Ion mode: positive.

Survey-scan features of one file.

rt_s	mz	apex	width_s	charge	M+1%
704	115.964	2.7e1	5	-	-
704	115.970	2.8e1	6	-	-
705	141.963	7.1e1	13	-	-
705	110.020	5.1e1	23	-	-
705	130.971	2.1e1	2	-	-
706	154.970	1.6e1	4	-	-
706	282.907	5.2e0	3	-	-
706	169.977	1.1e1	7	-	-
707	580.281	1.8e1	6	-	-
707	603.220	4.1e0	4	-	-
707	241.895	3.0e1	4	-	-
707	113.012	2.1e1	6	-	-
707	163.990	7.1e0	4	-	-
709	113.968	6.0e1	19	-	-
709	100.009	1.5e1	8	-	-
710	496.343	7.3e1	4	-	-
710	159.983	9.1e0	6	-	-
710	313.904	7.1e0	4	-	-
710	102.025	5.1e0	3	-	-
711	186.974	4.3e1	7	-	-
711	114.071	8.1e0	6	-	-
711	101.502	6.1e0	5	-	-
711	542.432	4.7e0	5	-	-
712	391.815	5.1e0	3	-	-
712	115.967	2.8e1	6	-	-
712	518.300	4.1e0	4	-	-
713	619.301	4.1e1	5	-	-
713	108.966	9.6e0	4	-	-
713	167.977	5.1e0	6	-	-
713	117.929	3.0e0	4	-	-
714	619.286	3.7e1	5	-	-
714	115.962	2.7e1	3	-	-
714	114.973	9.5e0	5	-	-
714	127.969	5.1e0	7	-	-
715	100.961	6.1e0	4	-	-
715	129.054	3.0e0	4	-	-
715	165.985	2.1e1	10	-	-
715	137.968	1.5e1	5	-	-
715	100.013	1.4e1	2	-	-
715	385.285	7.1e0	5	-	-
716	141.969	7.8e1	5	-	-
716	101.512	1.3e1	5	-	-
717	139.990	5.6e1	5	-	-
718	511.376	1.2e1	5	-	-
718	100.510	4.9e1	38	-	-
718	126.972	8.1e0	3	-	-
718	101.506	6.1e0	5	-	-
719	489.352	6.7e1	5	-	-
719	415.316	2.9e1	5	-	-
719	223.990	2.2e1	4	-	-
719	159.971	1.4e1	5	-	-
720	441.370	3.8e1	5	-	-
720	371.289	2.8e1	7	-	-
720	115.967	2.7e1	5	-	-
720	143.967	4.9e1	5	-	-
720	403.288	1.0e1	2	-	-
720	114.026	8.1e0	5	-	-
721	379.309	9.1e1	5	-	-
721	424.339	1.5e1	4	-	-
721	398.322	4.1e0	5	-	-
721	223.997	2.4e1	3	-	-
722	128.956	3.8e1	11	-	-
722	156.992	1.4e1	5	-	-
722	586.409	5.1e0	4	-	-
723	336.286	4.8e1	4	-	-
723	366.324	4.3e1	4	-	-
724	100.958	5.1e0	3	-	-
724	127.965	3.0e0	5	-	-
724	184.989	6.0e1	5	-	-
724	113.017	2.5e1	7	-	-
725	522.272	1.1e1	4	-	-
725	313.243	8.8e1	3	-	-
725	100.017	1.4e1	5	-	-
726	117.962	1.9e1	8	-	-
726	256.914	1.2e1	4	-	-
726	143.964	3.4e1	6	-	-
727	379.311	6.0e1	3	-	-
727	253.074	4.1e0	8	-	-
727	165.989	2.9e1	10	-	-
728	113.015	3.0e1	10	-	-
728	436.275	1.1e1	6	-	-
728	153.985	1.1e1	5	-	-
728	456.272	1.0e1	4	-	-
728	100.954	7.3e0	5	-	-
728	113.966	5.3e1	7	-	-
728	137.966	1.5e1	3	-	-
728	163.997	8.1e0	4	-	-
728	114.079	7.1e0	5	-	-
729	498.363	5.9e1	3	-	-
729	117.959	1.6e1	4	-	-
729	416.309	7.4e0	4	-	-
729	411.375	4.1e0	6	-	-
730	100.014	1.7e1	6	-	-
730	297.139	1.4e1	3	-	-
730	143.963	5.4e1	6	-	-
730	529.246	1.5e1	5	-	-
732	243.896	1.7e1	3	-	-
732	291.885	6.1e0	5	-	-
733	327.259	3.5e1	7	-	-
733	126.983	6.1e0	3	-	-
